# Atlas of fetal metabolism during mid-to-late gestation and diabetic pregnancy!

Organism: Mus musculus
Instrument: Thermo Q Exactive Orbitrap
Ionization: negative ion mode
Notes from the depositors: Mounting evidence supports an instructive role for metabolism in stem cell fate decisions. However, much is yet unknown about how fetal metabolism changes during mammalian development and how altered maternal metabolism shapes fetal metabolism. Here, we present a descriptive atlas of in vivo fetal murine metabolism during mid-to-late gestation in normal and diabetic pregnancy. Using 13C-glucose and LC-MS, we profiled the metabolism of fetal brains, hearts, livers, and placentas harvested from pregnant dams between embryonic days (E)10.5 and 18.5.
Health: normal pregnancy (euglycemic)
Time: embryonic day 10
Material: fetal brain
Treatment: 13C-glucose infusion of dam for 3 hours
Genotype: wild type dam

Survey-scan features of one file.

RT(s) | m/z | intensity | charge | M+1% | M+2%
209 | 107.049 | 2.0e4 | - | - | -
209 | 185.055 | 1.9e4 | - | - | -
209 | 220.935 | 1.6e4 | - | - | -
212 | 73.028 | 2.0e5 | - | - | -
212 | 124.999 | 9.6e4 | - | - | -
212 | 221.029 | 6.2e4 | - | - | -
212 | 143.053 | 4.1e4 | - | - | -
212 | 430.094 | 2.5e4 | - | - | -
212 | 400.135 | 2.1e4 | - | - | -
212 | 321.079 | 1.6e4 | - | - | -
212 | 112.997 | 1.5e4 | - | - | -
216 | 408.113 | 1.3e5 | 1 | 19 | -
216 | 110.974 | 9.5e4 | - | - | -
216 | 210.984 | 8.3e4 | - | - | -
216 | 164.001 | 8.3e4 | - | - | -
216 | 88.039 | 7.1e4 | - | - | -
216 | 328.105 | 3.5e4 | - | - | -
216 | 407.013 | 3.0e4 | - | - | -
216 | 256.092 | 3.0e4 | - | - | -
216 | 422.072 | 2.6e4 | - | - | -
216 | 133.059 | 2.6e4 | - | - | -
216 | 166.045 | 2.5e4 | - | - | -
216 | 409.181 | 2.3e4 | - | - | -
216 | 243.079 | 2.1e4 | - | - | -
216 | 109.039 | 1.9e4 | - | - | -
216 | 138.999 | 1.8e4 | - | - | -
216 | 411.040 | 1.8e4 | - | - | -
216 | 197.019 | 1.8e4 | - | - | -
216 | 178.992 | 1.5e4 | - | - | -
216 | 166.109 | 1.4e4 | - | - | -
219 | 71.012 | 1.8e5 | - | - | -
219 | 400.090 | 9.9e4 | - | - | -
219 | 157.049 | 8.8e4 | - | - | -
219 | 215.127 | 7.0e4 | - | - | -
219 | 371.036 | 3.3e4 | - | - | -
219 | 103.034 | 3.2e4 | - | - | -
219 | 180.032 | 3.1e4 | - | - | -
219 | 370.953 | 2.6e4 | - | - | -
219 | 120.995 | 2.4e4 | - | - | -
219 | 400.995 | 2.4e4 | - | - | -
219 | 250.977 | 2.4e4 | - | - | -
219 | 258.920 | 2.1e4 | - | - | -
219 | 148.006 | 1.9e4 | - | - | -
219 | 488.115 | 1.9e4 | - | - | -
219 | 329.011 | 1.8e4 | - | - | -
219 | 330.085 | 1.7e4 | - | - | -
219 | 170.019 | 1.7e4 | - | - | -
219 | 107.059 | 1.7e4 | - | - | -
219 | 306.025 | 1.7e4 | - | - | -
222 | 385.127 | 2.0e5 | 1 | 18 | 9
222 | 72.991 | 4.6e4 | - | - | -
222 | 299.108 | 2.0e4 | - | - | -
225 | 100.002 | 6.4e4 | - | - | -
225 | 175.060 | 4.4e4 | - | - | -
225 | 301.071 | 4.4e4 | - | - | -
225 | 198.953 | 3.5e4 | - | - | -
225 | 216.086 | 3.0e4 | - | - | -
225 | 182.979 | 2.5e4 | - | - | -
225 | 182.945 | 2.1e4 | - | - | -
225 | 402.151 | 2.0e4 | - | - | -
225 | 103.031 | 1.7e4 | - | - | -
225 | 103.043 | 1.7e4 | - | - | -
225 | 190.016 | 1.5e4 | - | - | -
225 | 103.045 | 1.5e4 | - | - | -
228 | 187.998 | 5.2e4 | - | - | -
228 | 377.104 | 4.3e4 | - | - | -
228 | 179.010 | 4.0e4 | - | - | -
228 | 379.170 | 3.6e4 | - | - | -
228 | 202.070 | 2.1e4 | - | - | -
228 | 400.159 | 1.7e4 | - | - | -
228 | 178.070 | 1.4e4 | - | - | -
232 | 112.050 | 2.4e5 | - | - | -
232 | 298.104 | 2.1e5 | - | - | -
232 | 89.000 | 8.5e4 | - | - | -
232 | 193.080 | 7.0e4 | - | - | -
232 | 139.997 | 6.4e4 | - | - | -
232 | 368.027 | 5.8e4 | - | - | -
232 | 173.044 | 5.2e4 | - | - | -
232 | 164.056 | 3.8e4 | - | - | -
232 | 411.107 | 3.6e4 | - | - | -
232 | 203.031 | 2.2e4 | - | - | -
232 | 165.992 | 2.1e4 | - | - | -
232 | 373.052 | 2.1e4 | - | - | -
235 | 235.071 | 1.3e5 | - | - | -
235 | 181.025 | 1.1e5 | - | - | -
235 | 115.002 | 1.0e5 | - | - | -
235 | 79.955 | 7.3e4 | - | - | -
235 | 103.027 | 4.8e4 | - | - | -
235 | 103.049 | 4.8e4 | - | - | -
235 | 460.174 | 4.2e4 | - | - | -
235 | 164.092 | 4.1e4 | - | - | -
235 | 339.981 | 3.0e4 | - | - | -
235 | 74.023 | 2.8e4 | - | - | -
235 | 174.054 | 2.3e4 | - | - | -
235 | 85.003 | 2.3e4 | - | - | -
235 | 167.016 | 2.3e4 | - | - | -
235 | 163.038 | 2.2e4 | - | - | -
238 | 89.010 | 1.6e5 | - | - | -
238 | 183.041 | 1.4e5 | - | - | -
238 | 82.952 | 4.6e4 | - | - | -
238 | 338.035 | 4.0e4 | - | - | -
238 | 353.113 | 3.4e4 | - | - | -
238 | 110.034 | 2.8e4 | - | - | -
238 | 155.008 | 2.6e4 | - | - | -
238 | 208.060 | 2.2e4 | - | - | -
238 | 261.148 | 1.7e4 | - | - | -
241 | 92.056 | 2.6e5 | - | - | -
241 | 201.056 | 1.6e5 | - | - | -
241 | 90.049 | 1.3e5 | - | - | -
241 | 147.043 | 1.0e5 | - | - | -
241 | 410.085 | 7.2e4 | 1 | 33 | -
241 | 115.019 | 6.7e4 | - | - | -
241 | 199.036 | 5.5e4 | - | - | -
241 | 200.059 | 5.2e4 | - | - | -
241 | 103.066 | 4.0e4 | - | - | -
241 | 164.126 | 3.8e4 | - | - | -
241 | 287.988 | 3.5e4 | - | - | -
241 | 103.051 | 3.3e4 | - | - | -
241 | 165.067 | 2.9e4 | - | - | -
241 | 316.119 | 2.7e4 | - | - | -
241 | 422.085 | 2.5e4 | - | - | -
241 | 180.065 | 2.4e4 | - | - | -
241 | 77.013 | 2.3e4 | - | - | -
244 | 189.054 | 2.4e5 | 1 | 16 | 50
244 | 90.028 | 1.6e5 | - | - | -
244 | 359.123 | 1.4e5 | 1 | 23 | -
244 | 193.060 | 1.1e5 | - | - | -
244 | 133.050 | 9.4e4 | - | - | -
244 | 188.050 | 8.8e4 | - | - | -
244 | 150.021 | 7.0e4 | - | - | -
244 | 296.098 | 6.7e4 | - | - | -
244 | 408.139 | 5.9e4 | - | - | -
244 | 270.974 | 5.5e4 | - | - | -
244 | 263.093 | 4.6e4 | - | - | -
244 | 164.034 | 4.2e4 | - | - | -
244 | 291.994 | 3.5e4 | - | - | -
244 | 258.078 | 2.9e4 | - | - | -
244 | 193.049 | 2.7e4 | - | - | -
244 | 125.023 | 2.6e4 | - | - | -
244 | 133.030 | 2.5e4 | - | - | -
244 | 279.066 | 2.1e4 | - | - | -
244 | 235.081 | 2.0e4 | - | - | -
244 | 260.128 | 1.9e4 | - | - | -
247 | 89.017 | 2.2e5 | 1 | 12 | 12
247 | 350.107 | 6.8e4 | - | - | -
247 | 243.061 | 6.0e4 | - | - | -
247 | 182.896 | 5.9e4 | - | - | -
247 | 112.959 | 4.8e4 | - | - | -
247 | 237.133 | 3.0e4 | - | - | -
247 | 248.053 | 2.7e4 | - | - | -
247 | 164.014 | 2.6e4 | - | - | -
247 | 330.129 | 2.6e4 | - | - | -
247 | 421.166 | 2.3e4 | - | - | -
247 | 114.935 | 2.2e4 | - | - | -
247 | 144.109 | 1.9e4 | - | - | -
247 | 433.070 | 1.9e4 | - | - | -
247 | 127.013 | 1.8e4 | - | - | -
251 | 187.047 | 1.3e5 | - | - | -
251 | 224.021 | 1.2e5 | - | - | -
251 | 179.057 | 8.1e4 | 2 | 26 | -
251 | 106.942 | 6.2e4 | - | - | -
251 | 174.039 | 4.0e4 | - | - | -
251 | 328.044 | 3.6e4 | - | - | -
251 | 382.051 | 3.2e4 | - | - | -
251 | 166.956 | 2.9e4 | - | - | -
251 | 355.096 | 2.5e4 | - | - | -
251 | 166.029 | 2.5e4 | - | - | -
251 | 375.157 | 2.2e4 | - | - | -
251 | 141.054 | 1.3e4 | - | - | -
254 | 245.076 | 2.2e5 | 1 | 11 | -
254 | 92.010 | 1.7e5 | - | - | -
254 | 233.082 | 1.6e5 | 1 | 17 | -
254 | 90.017 | 1.6e5 | - | - | -
254 | 250.035 | 1.2e5 | - | - | -
254 | 217.034 | 9.7e4 | - | - | -
254 | 90.036 | 9.4e4 | - | - | -
254 | 92.045 | 8.5e4 | - | - | -
254 | 92.036 | 7.0e4 | - | - | -
254 | 381.201 | 5.7e4 | - | - | -
254 | 377.140 | 5.5e4 | - | - | -
254 | 219.076 | 4.1e4 | - | - | -
254 | 232.086 | 3.8e4 | - | - | -
254 | 236.092 | 3.6e4 | - | - | -
254 | 290.028 | 3.2e4 | - | - | -
254 | 182.996 | 2.4e4 | - | - | -
254 | 126.029 | 2.1e4 | - | - | -
257 | 89.017 | 2.3e5 | 1 | 12 | 12
257 | 90.035 | 1.5e5 | - | - | -
257 | 288.984 | 1.3e5 | - | - | -
257 | 206.045 | 1.3e5 | - | - | -
257 | 162.021 | 1.2e5 | - | - | -
257 | 92.020 | 6.8e4 | - | - | -
257 | 239.038 | 6.8e4 | - | - | -
257 | 145.012 | 3.9e4 | - | - | -
257 | 188.937 | 3.6e4 | - | - | -
257 | 243.122 | 3.5e4 | - | - | -
257 | 272.017 | 3.1e4 | - | - | -
257 | 148.060 | 2.9e4 | - | - | -
257 | 166.064 | 2.2e4 | - | - | -
257 | 244.117 | 2.0e4 | - | - | -
257 | 114.054 | 1.9e4 | - | - | -
257 | 213.112 | 1.8e4 | - | - | -
257 | 155.033 | 1.6e4 | - | - | -
260 | 226.082 | 2.6e5 | 1 | 13 | -
260 | 172.060 | 1.8e5 | - | - | -
260 | 92.025 | 1.2e5 | - | - | -
260 | 149.054 | 6.9e4 | - | - | -
260 | 172.956 | 6.9e4 | - | - | -
260 | 174.075 | 6.7e4 | - | - | -
260 | 79.955 | 6.6e4 | - | - | -
260 | 181.016 | 5.9e4 | - | - | -
260 | 223.038 | 5.7e4 | - | - | -
260 | 170.100 | 5.3e4 | - | - | -
260 | 235.038 | 3.8e4 | - | - | -
260 | 215.046 | 3.5e4 | - | - | -
260 | 90.030 | 2.4e4 | - | - | -
260 | 246.960 | 2.1e4 | - | - | -
260 | 224.081 | 1.8e4 | - | - | -
260 | 173.091 | 1.6e4 | - | - | -
264 | 92.043 | 2.0e5 | - | - | -
264 | 166.060 | 1.1e5 | - | - | -
264 | 122.071 | 8.8e4 | - | - | -
264 | 197.020 | 5.7e4 | - | - | -
264 | 182.937 | 5.3e4 | - | - | -
264 | 396.070 | 4.3e4 | - | - | -
264 | 229.092 | 4.1e4 | - | - | -
264 | 135.029 | 3.7e4 | - | - | -
264 | 154.024 | 2.9e4 | - | - | -
264 | 205.027 | 2.7e4 | - | - | -
264 | 159.028 | 2.6e4 | - | - | -
264 | 224.091 | 2.4e4 | - | - | -
264 | 113.059 | 2.4e4 | - | - | -
264 | 361.148 | 1.8e4 | - | - | -
267 | 119.033 | 2.3e5 | - | - | -
267 | 161.044 | 1.6e5 | - | - | -
267 | 130.091 | 9.0e4 | - | - | -
267 | 130.070 | 7.9e4 | - | - | -
267 | 130.092 | 3.8e4 | - | - | -
267 | 339.121 | 3.3e4 | - | - | -
267 | 130.105 | 3.2e4 | - | - | -
267 | 144.044 | 3.1e4 | - | - | -
267 | 142.994 | 2.9e4 | - | - | -
267 | 363.088 | 2.5e4 | - | - | -
267 | 173.982 | 2.3e4 | - | - | -
267 | 448.173 | 1.9e4 | - | - | -
270 | 89.046 | 2.1e5 | - | - | -
270 | 306.056 | 1.5e5 | 1 | 19 | -
270 | 308.072 | 9.6e4 | - | - | -
270 | 270.100 | 7.3e4 | - | - | -
270 | 302.034 | 3.4e4 | - | - | -
270 | 268.023 | 2.7e4 | - | - | -
270 | 370.090 | 2.3e4 | - | - | -
270 | 146.059 | 1.8e4 | - | - | -
273 | 220.091 | 2.6e5 | 1 | 13 | -
273 | 130.101 | 9.2e4 | - | - | -
273 | 89.035 | 9.1e4 | - | - | -
273 | 130.090 | 7.2e4 | - | - | -
273 | 236.978 | 6.1e4 | - | - | -
273 | 235.952 | 6.0e4 | - | - | -
273 | 251.030 | 5.2e4 | - | - | -
273 | 213.011 | 5.2e4 | - | - | -
273 | 208.071 | 4.8e4 | - | - | -
273 | 130.065 | 3.5e4 | - | - | -
273 | 211.107 | 2.2e4 | - | - | -
273 | 128.049 | 1.9e4 | - | - | -
273 | 100.051 | 1.6e4 | - | - | -
273 | 191.029 | 1.4e4 | - | - | -
273 | 292.053 | 1.3e4 | - | - | -
276 | 176.055 | 2.1e5 | 1 | 16 | -
276 | 281.097 | 2.0e5 | - | - | -
276 | 273.075 | 1.8e5 | - | - | -
276 | 160.096 | 1.6e5 | - | - | -
276 | 231.097 | 1.1e5 | - | - | -
276 | 152.008 | 9.4e4 | - | - | -
276 | 283.087 | 6.9e4 | - | - | -
276 | 300.118 | 6.7e4 | - | - | -
276 | 294.092 | 5.2e4 | - | - | -
276 | 348.089 | 4.7e4 | - | - | -
276 | 196.071 | 4.1e4 | - | - | -
276 | 101.979 | 3.1e4 | - | - | -
276 | 123.987 | 2.9e4 | - | - | -
276 | 328.098 | 2.8e4 | - | - | -
276 | 220.117 | 2.6e4 | - | - | -
276 | 256.066 | 1.9e4 | - | - | -
276 | 127.013 | 1.6e4 | - | - | -
276 | 286.089 | 1.5e4 | - | - | -
280 | 129.037 | 2.2e5 | - | - | -
280 | 158.117 | 1.2e5 | 1 | 14 | 17
280 | 201.111 | 9.8e4 | - | - | -
280 | 236.003 | 7.4e4 | - | - | -
280 | 250.067 | 6.7e4 | - | - | -
280 | 444.196 | 4.7e4 | - | - | -
280 | 150.015 | 4.0e4 | - | - | -
280 | 204.114 | 2.3e4 | - | - | -
280 | 151.024 | 2.1e4 | - | - | -
280 | 130.094 | 2.1e4 | - | - | -
280 | 142.085 | 1.8e4 | - | - | -
283 | 264.107 | 1.3e5 | 1 | 13 | 16
283 | 130.040 | 1.1e5 | - | - | -
283 | 130.069 | 9.3e4 | - | - | -
283 | 182.935 | 6.6e4 | - | - | -
283 | 144.974 | 6.5e4 | - | - | -
283 | 179.065 | 5.5e4 | - | - | -
283 | 131.083 | 3.9e4 | - | - | -
283 | 171.003 | 3.4e4 | - | - | -
283 | 182.974 | 2.9e4 | - | - | -
283 | 131.044 | 2.6e4 | - | - | -
283 | 128.018 | 2.0e4 | - | - | -
283 | 113.025 | 1.4e4 | - | - | -
286 | 112.013 | 1.2e5 | - | - | -
286 | 130.081 | 8.5e4 | - | - | -
286 | 131.008 | 7.4e4 | - | - | -
286 | 112.022 | 6.8e4 | - | - | -
286 | 184.096 | 6.3e4 | - | - | -
286 | 253.049 | 6.1e4 | - | - | -
286 | 130.125 | 5.5e4 | - | - | -
286 | 136.006 | 4.5e4 | - | - | -
286 | 439.127 | 3.2e4 | - | - | -
286 | 166.045 | 2.1e4 | - | - | -
286 | 130.013 | 2.0e4 | - | - | -
286 | 178.062 | 1.8e4 | - | - | -
286 | 202.016 | 1.8e4 | - | - | -
286 | 257.088 | 1.4e4 | - | - | -
289 | 202.107 | 2.7e5 | 1 | 13 | -
289 | 390.132 | 1.1e5 | 1 | 18 | -
289 | 209.040 | 9.0e4 | - | - | -
289 | 296.072 | 7.6e4 | - | - | -
289 | 146.091 | 3.9e4 | - | - | -
289 | 233.020 | 3.9e4 | - | - | -
289 | 145.997 | 3.6e4 | - | - | -
289 | 266.062 | 3.5e4 | - | - | -
289 | 317.099 | 3.3e4 | - | - | -
289 | 148.022 | 2.8e4 | - | - | -
289 | 342.121 | 2.5e4 | - | - | -
289 | 148.090 | 2.3e4 | - | - | -
289 | 162.076 | 2.1e4 | - | - | -
289 | 157.060 | 1.9e4 | - | - | -
289 | 165.029 | 1.9e4 | - | - | -
289 | 184.953 | 1.8e4 | - | - | -
289 | 245.113 | 1.7e4 | - | - | -
289 | 107.049 | 1.3e4 | - | - | -
292 | 126.018 | 2.0e5 | - | - | -
292 | 150.038 | 1.7e5 | - | - | -
292 | 95.023 | 1.1e5 | - | - | -
292 | 195.043 | 8.3e4 | - | - | -
292 | 231.022 | 8.3e4 | - | - | -
292 | 188.035 | 6.7e4 | - | - | -
292 | 146.039 | 5.9e4 | - | - | -
292 | 283.132 | 5.9e4 | - | - | -
292 | 146.050 | 5.5e4 | - | - | -
292 | 100.039 | 4.0e4 | - | - | -
292 | 134.081 | 3.8e4 | - | - | -
292 | 232.025 | 3.6e4 | - | - | -
292 | 265.122 | 3.6e4 | - | - | -
292 | 244.030 | 3.5e4 | - | - | -
292 | 148.036 | 2.7e4 | - | - | -
292 | 319.075 | 2.5e4 | - | - | -
292 | 215.102 | 2.5e4 | - | - | -
292 | 337.086 | 2.4e4 | - | - | -
292 | 266.088 | 2.3e4 | - | - | -
292 | 290.123 | 2.2e4 | - | - | -
292 | 244.062 | 2.2e4 | - | - | -
292 | 189.086 | 2.0e4 | - | - | -
292 | 382.127 | 1.8e4 | - | - | -
292 | 317.077 | 1.8e4 | - | - | -
292 | 263.123 | 1.6e4 | - | - | -
292 | 158.018 | 1.3e4 | - | - | -
292 | 258.920 | 1.2e4 | - | - | -
292 | 240.045 | 1.2e4 | - | - | -
295 | 74.023 | 1.7e5 | - | - | -
295 | 104.034 | 6.0e4 | - | - | -
295 | 168.026 | 5.6e4 | - | - | -
295 | 137.023 | 4.4e4 | - | - | -
295 | 153.029 | 4.0e4 | - | - | -
295 | 268.058 | 4.0e4 | - | - | -
295 | 380.129 | 3.5e4 | - | - | -
295 | 148.062 | 2.8e4 | - | - | -
295 | 134.026 | 2.3e4 | - | - | -
295 | 70.028 | 2.2e4 | - | - | -
295 | 187.083 | 2.0e4 | - | - | -
295 | 237.054 | 1.8e4 | - | - | -
295 | 350.119 | 1.7e4 | - | - | -
298 | 192.032 | 1.0e5 | - | - | -
298 | 293.098 | 8.9e4 | - | - | -
298 | 126.903 | 8.6e4 | - | - | -
298 | 146.063 | 6.5e4 | - | - | -
298 | 146.050 | 5.6e4 | - | - | -
298 | 233.076 | 4.3e4 | - | - | -
298 | 267.072 | 4.1e4 | - | - | -
298 | 357.132 | 3.8e4 | - | - | -
298 | 147.041 | 3.7e4 | - | - | -
298 | 404.165 | 3.6e4 | - | - | -
298 | 171.040 | 3.2e4 | - | - | -
298 | 182.011 | 2.9e4 | - | - | -
298 | 418.181 | 2.7e4 | - | - | -
298 | 143.044 | 2.3e4 | - | - | -
298 | 84.044 | 2.1e4 | - | - | -
298 | 315.079 | 2.0e4 | - | - | -
298 | 209.022 | 1.9e4 | - | - | -
298 | 82.028 | 1.9e4 | - | - | -
